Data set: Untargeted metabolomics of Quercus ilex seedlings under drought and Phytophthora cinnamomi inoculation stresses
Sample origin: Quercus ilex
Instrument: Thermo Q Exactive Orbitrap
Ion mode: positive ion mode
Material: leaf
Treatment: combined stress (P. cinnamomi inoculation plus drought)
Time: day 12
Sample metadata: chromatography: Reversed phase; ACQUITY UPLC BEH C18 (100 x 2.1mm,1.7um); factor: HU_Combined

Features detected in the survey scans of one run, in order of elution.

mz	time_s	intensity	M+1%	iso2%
193.086	399	2.3e6	-	-
195.135	399	2.1e6	-	-
272.221	399	1.6e6	-	-
611.245	400	5.9e6	35	8
167.070	400	3.7e6	8	-
445.182	400	3.0e6	25	-
487.214	400	2.9e6	26	-
211.096	400	2.3e6	11	-
561.230	400	1.8e6	30	-
98.984	400	1.2e7	-	-
399.271	400	5.7e6	22	-
251.161	400	4.8e6	14	-
523.178	400	2.5e6	29	-
211.169	401	5.2e6	14	-
209.114	401	4.4e6	-	-
250.077	401	2.8e6	25	-
129.054	401	2.6e6	-	-
501.195	401	1.6e6	23	-
607.214	401	4.3e6	30	-
265.140	401	3.1e6	-	-
835.313	401	1.5e6	60	-
371.148	401	1.5e6	27	-
478.227	402	8.6e6	25	-
455.188	402	2.7e6	20	-
277.128	402	2.4e6	25	-
397.183	402	2.1e6	18	-
387.143	402	1.5e6	-	-
123.080	402	4.2e6	-	-
247.109	402	3.2e6	17	-
109.064	402	2.4e6	-	-
233.150	402	1.8e6	-	-
91.054	402	1.4e6	-	-
439.281	402	1.4e7	32	4
254.211	402	9.1e6	17	-
147.116	402	7.8e6	12	-
228.127	402	7.7e6	31	-
122.072	402	6.0e6	9	-
105.070	402	5.6e6	13	-
340.096	402	3.8e6	18	-
332.200	402	3.3e6	49	-
299.122	402	2.3e6	16	-
325.132	402	4.2e6	-	-
119.085	402	3.5e6	-	-
117.070	402	3.2e6	-	-
308.070	402	3.1e6	-	-
311.078	402	2.6e6	-	-
107.049	402	2.5e6	-	-
577.224	402	2.2e6	25	-
115.054	402	1.9e6	-	-
309.154	402	1.8e6	-	-
117.091	403	2.0e6	-	-
357.260	403	1.7e6	20	-
473.235	403	2.4e6	27	-
429.172	403	5.4e6	20	-
407.190	403	2.8e6	17	-
200.164	403	2.7e6	-	-
355.172	403	2.5e6	19	-
254.172	403	2.2e6	-	-
189.127	403	2.1e6	-	-
165.127	404	1.0e7	12	-
423.234	404	2.9e6	26	-
237.148	404	2.5e6	19	-
219.101	404	1.9e6	-	-
469.203	404	1.4e6	-	-
501.230	404	2.3e6	27	-
203.179	404	2.2e6	23	-
270.206	404	1.9e6	-	-
505.203	404	1.5e6	31	-
273.075	404	3.0e6	17	-
249.145	405	8.9e6	14	-
153.091	405	2.3e6	-	-
573.251	405	1.9e6	32	-
151.111	405	9.8e6	13	-
227.164	405	6.7e6	13	-
125.096	405	2.0e6	-	-
464.308	405	1.8e6	28	-
575.209	405	1.4e6	24	-
229.119	406	7.9e6	16	-
415.194	406	2.4e6	23	-
547.214	406	1.9e6	33	-
835.313	406	1.7e6	55	-
139.111	406	1.4e6	-	-
195.135	407	2.3e6	-	-
313.164	407	1.7e6	18	-
175.148	407	1.3e7	15	-
109.101	407	1.2e7	9	-
213.184	407	1.1e7	14	-
437.237	407	4.8e6	24	14
443.312	407	3.0e6	29	-
236.167	407	2.1e6	-	-
238.096	407	1.8e6	25	-
151.148	407	1.8e6	-	-
401.286	407	1.4e7	21	3
119.085	407	9.9e6	12	-
256.226	407	6.5e6	17	-
379.305	407	3.6e6	-	-
421.330	407	3.1e6	30	-
295.121	407	2.6e6	16	-
209.114	407	2.4e6	-	-
454.264	407	2.0e6	23	-
545.256	408	5.9e6	26	-
485.199	408	3.2e6	23	-
158.154	408	3.1e6	-	-
361.294	408	1.5e6	24	-
637.224	408	1.5e6	29	-
523.274	408	1.7e6	30	-
334.259	409	1.8e6	41	-
540.301	409	1.5e6	27	-
221.114	409	2.3e6	13	-
905.678	409	1.4e7	60	16
617.125	409	2.1e6	34	-
481.302	409	1.9e6	61	-
595.143	409	5.1e6	36	9
479.798	409	1.6e6	94	-
199.133	410	1.5e6	-	-
540.243	410	4.5e6	28	-
163.075	410	4.5e6	11	-
377.159	410	2.2e6	23	-
325.127	410	2.1e6	15	-
207.099	410	3.8e6	14	-
131.049	410	2.2e6	-	-
486.863	410	1.4e6	78	-
545.198	411	7.2e6	28	7
179.070	411	1.7e6	-	-
235.166	411	3.5e6	-	-
129.054	411	2.6e6	-	-
195.174	411	1.0e7	14	-
225.148	412	2.9e6	16	-
305.114	412	2.3e6	29	-
571.274	412	1.9e6	30	-
593.256	413	1.1e7	32	6
433.206	413	2.2e6	21	-
473.235	413	1.9e6	26	-
244.190	413	9.7e6	14	-
272.221	413	6.3e6	16	-
588.300	413	4.0e6	29	7
283.154	413	2.4e6	19	-
510.232	413	1.8e6	25	-
167.143	413	1.8e6	-	-
233.117	413	3.0e6	15	-
163.111	413	2.4e6	12	-
492.243	413	1.5e6	27	-
641.256	414	5.5e6	36	7
515.188	414	5.0e6	25	-
291.120	414	2.8e6	17	-
499.215	414	2.7e6	25	-
441.209	414	1.7e6	21	-
211.096	414	1.6e6	-	-
137.132	414	1.6e6	-	-
497.198	414	4.7e6	24	-
543.240	414	3.5e6	26	-
195.135	414	2.0e6	-	-
521.162	415	2.2e6	29	-
455.188	415	8.6e6	22	-
226.180	416	4.9e6	15	-
267.156	416	3.1e6	14	-
129.054	416	2.5e6	-	-
645.180	416	1.4e6	37	-
595.143	416	2.1e6	35	-
182.023	416	1.4e6	-	-
597.250	416	2.6e6	32	-
617.125	416	1.9e6	31	-
193.120	417	6.3e6	10	-
221.153	417	4.0e6	14	-
243.135	417	1.7e6	15	-
134.996	418	5.8e6	-	-
459.219	418	1.0e7	20	4
545.328	418	2.6e6	25	-
437.237	418	1.4e6	22	-
521.198	418	7.5e6	28	5
515.209	418	4.6e6	27	-
551.209	418	4.6e6	29	-
274.237	418	1.6e6	-	-
193.158	419	8.6e6	16	-
246.206	419	2.1e6	15	-
833.298	419	2.0e6	48	14
175.148	419	3.8e6	15	-
211.130	419	2.8e6	10	-
225.109	419	2.4e6	12	-
171.138	419	2.1e6	11	-
469.204	419	6.8e6	24	4
447.222	419	1.6e6	23	-
1040.744	420	4.4e6	62	21
311.148	420	3.5e6	19	-
181.038	420	2.6e6	-	-
527.248	420	2.2e6	30	-
567.240	421	1.4e7	29	5
528.858	421	2.3e6	72	-
292.106	421	1.8e6	21	-
501.230	421	1.6e6	-	-
219.174	421	1.6e6	-	-
277.177	421	1.6e6	15	-
237.184	421	1.4e6	-	-
193.120	422	1.1e7	10	-
153.127	422	5.3e6	11	-
233.151	422	3.2e6	15	-
255.090	422	1.8e6	-	-
266.172	422	1.5e6	-	-
211.169	422	8.3e6	14	-
439.229	422	2.4e6	24	-
